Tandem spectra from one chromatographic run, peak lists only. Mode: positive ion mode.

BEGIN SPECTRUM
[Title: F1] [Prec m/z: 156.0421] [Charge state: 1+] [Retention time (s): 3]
55.9352   46
72.9378   361
73.9381   27
74.0971   193
90.9483   185
108.9587   61
113.9640   687
114.9665   28
115.9644   57
130.0628   148
131.9743   330
132.9590   33
133.9749   56
149.9850   22
156.0422   1000
END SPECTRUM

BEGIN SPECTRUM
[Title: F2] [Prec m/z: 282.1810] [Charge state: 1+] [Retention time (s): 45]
55.0550   448
84.0814   658
86.0970   264
101.0602   563
112.0759   215
121.0765   383
130.0865   375
135.0917   591
138.0915   321
147.0915   423
156.1021   431
165.1022   1000
182.0810   704
183.1135   307
246.1608   386
264.1239   220
264.1706   335
282.1789   852
END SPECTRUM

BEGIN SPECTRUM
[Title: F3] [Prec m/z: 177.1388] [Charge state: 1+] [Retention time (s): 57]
56.9655   41
58.0659   45
84.0813   97
105.0702   78
119.0494   81
120.0809   67
121.0651   38
123.0791   43
128.9504   62
146.9606   52
168.9213   41
172.9523   127
177.1386   1000
END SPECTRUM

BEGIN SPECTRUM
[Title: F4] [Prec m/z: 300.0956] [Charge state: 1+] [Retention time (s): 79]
70.0658   185
72.0816   91
84.0815   179
86.0167   64
86.0971   85
133.0318   68
269.8315   65
282.1327   127
300.0951   1000
END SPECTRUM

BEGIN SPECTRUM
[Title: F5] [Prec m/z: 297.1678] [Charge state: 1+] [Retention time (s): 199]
55.0551   47
70.0660   36
84.0814   135
86.0970   76
101.0600   94
122.0601   126
133.0325   37
142.0872   53
166.0503   81
178.1228   132
179.1261   37
196.1332   105
278.2486   78
279.1562   125
297.1656   1000
END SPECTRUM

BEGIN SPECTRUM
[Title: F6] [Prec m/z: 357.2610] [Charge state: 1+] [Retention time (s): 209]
70.0657   79
84.0813   125
86.0969   115
89.0423   50
105.0704   37
116.0710   62
130.0861   59
134.0964   75
192.9133   35
228.0464   43
264.2574   37
357.2610   1000
END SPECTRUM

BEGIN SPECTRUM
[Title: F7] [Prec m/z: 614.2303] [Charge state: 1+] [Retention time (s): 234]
65.9233   41
84.0452   62
104.0532   202
116.0709   68
212.0737   59
229.0995   94
257.0953   1000
340.1335   220
345.2494   45
368.1285   397
382.9458   50
598.4240   50
END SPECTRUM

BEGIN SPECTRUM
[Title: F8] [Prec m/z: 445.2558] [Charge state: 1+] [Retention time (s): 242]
70.0660   99
84.0812   55
86.0968   78
130.0859   75
160.0977   78
271.1694   63
287.1595   87
403.2437   145
404.2496   116
445.2553   1000
END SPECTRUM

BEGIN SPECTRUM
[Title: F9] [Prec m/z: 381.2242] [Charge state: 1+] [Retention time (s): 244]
59.9092   43
75.0777   45
84.0813   101
116.0704   59
116.0999   50
241.8491   49
257.0382   54
318.1483   100
381.2240   1000
END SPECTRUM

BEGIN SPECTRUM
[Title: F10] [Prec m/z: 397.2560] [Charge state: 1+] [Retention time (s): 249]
81.0704   104
105.0703   52
107.0863   71
145.1015   74
159.1169   146
173.1327   71
351.1688   58
379.2501   60
379.2974   115
397.2562   1000
END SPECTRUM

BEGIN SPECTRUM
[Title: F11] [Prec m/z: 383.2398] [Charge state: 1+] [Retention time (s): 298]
69.0706   87
72.0813   58
81.0707   81
95.0865   70
105.0702   62
147.1166   80
159.1169   112
210.9463   63
383.2408   1000
END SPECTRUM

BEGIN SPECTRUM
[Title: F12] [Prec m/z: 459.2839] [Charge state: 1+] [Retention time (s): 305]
75.0267   79
81.0704   115
95.0861   100
107.0857   106
119.0860   60
120.0659   59
123.1171   70
131.0853   60
133.1013   60
145.1014   77
147.1165   81
149.1326   78
159.1167   64
161.1325   64
211.1700   62
335.7413   63
400.2422   79
459.2818   1000
END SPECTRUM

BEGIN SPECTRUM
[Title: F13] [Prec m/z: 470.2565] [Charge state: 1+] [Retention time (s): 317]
65.0395   25
77.0229   31
80.9485   47
96.8942   31
107.0854   38
309.3307   35
429.2299   278
447.2417   1000
448.2466   118
465.2527   94
END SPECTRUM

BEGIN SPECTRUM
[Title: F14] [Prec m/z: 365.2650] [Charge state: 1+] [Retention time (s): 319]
307.8033   27
358.7055   32
365.2673   1000
END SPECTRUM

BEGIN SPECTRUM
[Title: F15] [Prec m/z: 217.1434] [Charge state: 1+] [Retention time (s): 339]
50.0152   281
62.9110   316
105.0470   347
128.0903   378
147.1170   668
151.8718   404
157.0260   1000
161.1321   352
164.1532   432
169.1314   373
212.9308   331
END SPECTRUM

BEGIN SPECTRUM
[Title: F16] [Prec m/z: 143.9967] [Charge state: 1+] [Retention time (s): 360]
56.9656   150
60.9585   29
62.9299   34
70.0132   67
79.0185   873
81.0149   28
84.9603   1000
88.0237   687
97.0083   58
97.0291   39
102.9706   253
116.0023   41
120.9810   143
121.9664   259
122.0194   624
125.9864   31
128.0624   42
134.0127   111
END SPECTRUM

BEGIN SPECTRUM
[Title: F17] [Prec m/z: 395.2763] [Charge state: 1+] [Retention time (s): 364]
81.0705   80
95.0858   129
105.0701   66
107.0860   58
109.1016   122
119.0859   101
121.1015   69
131.0862   64
145.1016   85
159.1168   96
161.1330   91
173.1326   114
175.1485   90
187.1479   104
189.1636   63
201.1638   107
329.1205   60
395.2770   1000
END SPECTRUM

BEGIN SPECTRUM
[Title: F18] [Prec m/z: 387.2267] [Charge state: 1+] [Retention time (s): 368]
278.7952   24
351.2504   1000
352.2534   106
366.9980   28
387.2240   114
END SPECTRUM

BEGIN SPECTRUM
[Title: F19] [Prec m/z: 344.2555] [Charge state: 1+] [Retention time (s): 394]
225.7437   55
344.2586   1000
END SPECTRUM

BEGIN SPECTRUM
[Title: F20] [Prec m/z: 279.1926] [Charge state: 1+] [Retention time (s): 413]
67.0549   138
69.0705   47
80.9485   57
81.0346   43
81.0704   133
83.0861   52
95.0861   155
107.0862   84
109.1012   75
123.1165   68
149.0230   69
207.1219   108
216.1295   55
225.1325   135
258.8778   52
279.1928   1000
END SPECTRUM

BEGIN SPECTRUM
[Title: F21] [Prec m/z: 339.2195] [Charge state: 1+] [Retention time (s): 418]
56.9656   57
61.9800   27
123.8913   31
321.2086   328
339.2205   1000
END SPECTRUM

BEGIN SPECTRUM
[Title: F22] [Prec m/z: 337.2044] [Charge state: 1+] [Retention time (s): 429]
57.0239   103
66.0242   95
244.8499   134
337.2036   1000
END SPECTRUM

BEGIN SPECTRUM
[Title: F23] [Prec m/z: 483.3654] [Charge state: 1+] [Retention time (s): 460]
82.0457   54
115.0368   289
117.0572   68
215.7483   68
285.7973   67
289.7997   64
341.7716   76
483.3657   1000
END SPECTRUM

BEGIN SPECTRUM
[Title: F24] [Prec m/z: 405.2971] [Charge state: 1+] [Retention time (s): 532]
57.0707   45
74.9693   35
94.9691   40
106.9379   39
205.7829   39
317.2453   135
383.8843   53
405.2977   1000
END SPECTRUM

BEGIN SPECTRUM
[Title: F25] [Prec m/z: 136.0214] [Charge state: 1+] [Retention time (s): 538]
91.0545   30
109.0764   90
116.0758   31
119.0606   23
136.0217   1000
END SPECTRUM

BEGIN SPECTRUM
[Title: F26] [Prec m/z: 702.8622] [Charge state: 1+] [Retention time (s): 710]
53.9318   41
85.9245   60
90.9771   435
158.9641   496
226.9515   1000
362.9268   117
END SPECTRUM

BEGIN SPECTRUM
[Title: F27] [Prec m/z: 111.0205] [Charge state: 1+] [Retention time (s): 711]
57.9356   23
69.0454   27
70.0658   29
78.9993   26
87.0046   148
88.0048   1000
89.0024   223
96.0098   23
97.0100   848
98.0076   165
106.0152   68
END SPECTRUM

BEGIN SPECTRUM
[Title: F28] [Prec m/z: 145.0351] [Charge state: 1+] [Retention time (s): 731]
62.9298   22
84.9602   127
97.0080   85
102.9706   31
104.0086   20
121.9663   121
122.0194   1000
140.0296   22
145.0352   49
END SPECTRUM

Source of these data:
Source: Rattus norvegicus
MS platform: Q Exactive
Study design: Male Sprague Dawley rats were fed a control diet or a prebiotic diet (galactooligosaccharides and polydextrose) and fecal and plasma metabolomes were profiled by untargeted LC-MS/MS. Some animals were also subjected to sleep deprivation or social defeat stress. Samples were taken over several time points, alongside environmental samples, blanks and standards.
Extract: methanol-water methanol-water (1:1)
Method: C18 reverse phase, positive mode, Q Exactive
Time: time point 1
Material: feces
Treatment: control diet
Latitude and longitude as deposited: 42.06 N, 87.67 W
Strain: Sprague Dawley
Data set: ONR Primary - Stool and Plasma
